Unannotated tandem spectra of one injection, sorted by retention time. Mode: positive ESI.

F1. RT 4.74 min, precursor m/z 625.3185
dominant, >70%:
625.3269
minor, 10-30%:
565.2515; 569.2628; 512.1968
trace, <10%:
513.1895; 456.1282; 513.2139; 511.1915; 223.0583; 509.1749; 455.1318; 336.1761; 279.1090; 568.2487; 273.2087; 509.1892; 568.2705; 335.1748

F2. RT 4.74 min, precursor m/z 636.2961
dominant, >70%:
619.2919
major, 30-70%:
621.3124
minor, 10-30%:
184.0672; 337.1523; 509.1873
trace, <10%:
619.3439; 565.2397; 337.1693

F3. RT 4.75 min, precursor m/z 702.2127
dominant, >70%:
702.2156
major, 30-70%:
371.0999; 355.0695; 445.1203
minor, 10-30%:
429.0900; 644.2961; 341.0196; 281.0522; 643.2964
trace, <10%:
667.1785; 223.0640; 266.9995; 297.0833; 184.0722; 315.0912; 519.1392; 207.0341; 685.1957

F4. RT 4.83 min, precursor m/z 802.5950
dominant, >70%:
784.5837
major, 30-70%:
802.5940
minor, 10-30%:
184.0719

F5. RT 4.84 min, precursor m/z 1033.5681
dominant, >70%:
1033.5691
major, 30-70%:
643.2929; 413.2651

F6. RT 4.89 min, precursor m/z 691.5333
dominant, >70%:
413.2652
major, 30-70%:
691.5393; 301.1411
trace, <10%:
184.0723

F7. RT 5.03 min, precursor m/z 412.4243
dominant, >70%:
395.3903
major, 30-70%:
412.4275
minor, 10-30%:
59.0625
trace, <10%:
377.3742; 395.3154; 395.3491; 297.2760; 88.1073

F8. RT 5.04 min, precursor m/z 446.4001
dominant, >70%:
428.3904; 165.0901
major, 30-70%:
429.3758
minor, 10-30%:
290.2938
trace, <10%:
308.3023; 139.0735; 203.1227; 428.3492; 413.3759; 151.0742; 181.0903; 221.1150; 410.3567; 137.0987; 140.0777; 205.1226

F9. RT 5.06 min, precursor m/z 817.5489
dominant, >70%:
817.5571
major, 30-70%:
688.4004
minor, 10-30%:
632.3334; 744.4598; 576.2723
trace, <10%:
219.1743; 470.2297; 163.1100; 800.5212; 757.5500; 526.2963; 697.5460; 638.4614; 759.5887; 713.4952; 697.5156; 713.4675; 184.0719

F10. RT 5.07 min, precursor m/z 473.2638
dominant, >70%:
473.2614
minor, 10-30%:
417.1624; 59.0629; 413.2682; 413.2947
trace, <10%:
301.1407; 417.1434; 413.2502; 147.0199; 236.2500; 455.4168; 417.1912

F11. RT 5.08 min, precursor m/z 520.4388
dominant, >70%:
520.4351
major, 30-70%:
503.3296; 88.1136; 503.3008
minor, 10-30%:
184.0714; 355.0740; 503.3507; 460.3730; 102.1262; 386.2917; 385.2993
trace, <10%:
485.2856; 459.2743; 89.0634; 133.0829; 239.2348; 485.4520; 129.0571

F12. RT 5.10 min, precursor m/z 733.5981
dominant, >70%:
675.5452
minor, 10-30%:
184.0730; 733.5957

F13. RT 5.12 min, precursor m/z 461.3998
dominant, >70%:
461.4052
major, 30-70%:
429.3668
minor, 10-30%:
419.3548; 177.0898; 71.0620; 153.0554
trace, <10%:
109.0988; 373.3172; 165.1001; 151.0769; 191.1430; 411.3522; 411.3780; 95.0899; 149.0634; 317.2915; 317.2613; 137.0973

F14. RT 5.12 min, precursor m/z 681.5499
dominant, >70%:
681.5511
minor, 10-30%:
622.4745; 498.4877; 621.3098
trace, <10%:
509.1893; 565.2598; 664.4540; 492.4658; 453.1183; 621.3437; 59.0628; 474.4644; 639.3364; 279.1146; 474.4493; 468.4753; 468.4997

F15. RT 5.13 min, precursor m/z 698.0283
dominant, >70%:
638.4532; 639.4578
major, 30-70%:
514.4572; 515.4602
trace, <10%:
698.0250; 695.2970; 146.9810

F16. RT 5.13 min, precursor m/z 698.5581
dominant, >70%:
639.4545
major, 30-70%:
515.4628
minor, 10-30%:
638.4512; 514.4598

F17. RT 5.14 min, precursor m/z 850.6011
dominant, >70%:
850.5934; 832.5917
minor, 10-30%:
184.0726
trace, <10%:
667.5209

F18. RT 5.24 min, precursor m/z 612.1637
dominant, >70%:
612.1647; 281.0512; 355.0699; 297.0815
major, 30-70%:
595.1401
minor, 10-30%:
223.0648; 207.0329
trace, <10%:
299.0633; 373.0829; 266.9986; 371.1013

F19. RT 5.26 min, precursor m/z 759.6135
dominant, >70%:
701.5607
minor, 10-30%:
184.0730; 759.6113

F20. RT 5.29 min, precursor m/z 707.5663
dominant, >70%:
707.5688
minor, 10-30%:
648.4958; 524.5060
trace, <10%:
429.2394; 494.4945; 500.4888; 184.0744

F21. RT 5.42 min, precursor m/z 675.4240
dominant, >70%:
675.4229
minor, 10-30%:
184.0718
trace, <10%:
657.5551; 617.1848

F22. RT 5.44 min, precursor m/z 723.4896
dominant, >70%:
664.4680
major, 30-70%:
540.4766
trace, <10%:
184.0733

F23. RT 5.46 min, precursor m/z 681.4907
dominant, >70%:
681.4950; 219.1727
major, 30-70%:
621.3001; 664.4562
minor, 10-30%:
509.1962; 621.3222; 565.2394; 664.4882
trace, <10%:
335.1783; 565.2659; 608.3919; 271.2102; 608.4128; 59.0692; 496.2730

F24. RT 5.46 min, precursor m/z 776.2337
dominant, >70%:
776.2340
major, 30-70%:
371.1026
minor, 10-30%:
355.0709; 445.1216; 429.0883; 741.1951; 281.0526; 341.0159; 503.1083
trace, <10%:
184.0723; 717.4494; 593.4539; 297.0817; 266.9998; 223.0624; 519.1389; 415.0382; 185.0766

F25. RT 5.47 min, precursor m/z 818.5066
dominant, >70%:
759.4312
major, 30-70%:
59.0615; 711.5573
minor, 10-30%:
184.0757; 219.1738; 759.4734; 758.5947; 731.5333; 652.4925; 801.5242; 770.5204
trace, <10%:
712.5375; 527.2809; 815.9503; 760.5641; 221.1823; 220.1808; 162.9599

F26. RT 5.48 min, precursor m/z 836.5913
dominant, >70%:
778.5425
minor, 10-30%:
184.0735; 818.6122
trace, <10%:
429.3726; 165.0908

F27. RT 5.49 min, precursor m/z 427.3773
dominant, >70%:
427.3810; 185.1178
major, 30-70%:
315.2582
minor, 10-30%:
139.1117; 121.0998; 410.4203
trace, <10%:
157.1213; 69.0757; 203.1279; 57.0753; 383.1783; 410.4003; 93.0698; 124.9997

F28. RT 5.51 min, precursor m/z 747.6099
dominant, >70%:
747.6005; 689.5594
major, 30-70%:
184.0719
trace, <10%:
469.3474; 301.1381

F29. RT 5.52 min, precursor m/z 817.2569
dominant, >70%:
730.5372
major, 30-70%:
817.2689
minor, 10-30%:
800.5345; 219.1764; 184.0714; 688.4019
trace, <10%:
179.1060; 59.0628; 799.5411; 759.5699; 632.3090

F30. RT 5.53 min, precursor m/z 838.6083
dominant, >70%:
780.5560
major, 30-70%:
838.6123
minor, 10-30%:
184.0729
trace, <10%:
820.6204

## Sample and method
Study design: Plasma from patients in an intensive weight management clinic was profiled by untargeted metabolomics. Patients differed in glycemic status (normoglycemic, pre-diabetic, diabetic) and in the presence of neuropathy. The design supports comparing these groups.
Method: reversed-phase LC-MS QTOF positive mode
Run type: pooled QC
Title: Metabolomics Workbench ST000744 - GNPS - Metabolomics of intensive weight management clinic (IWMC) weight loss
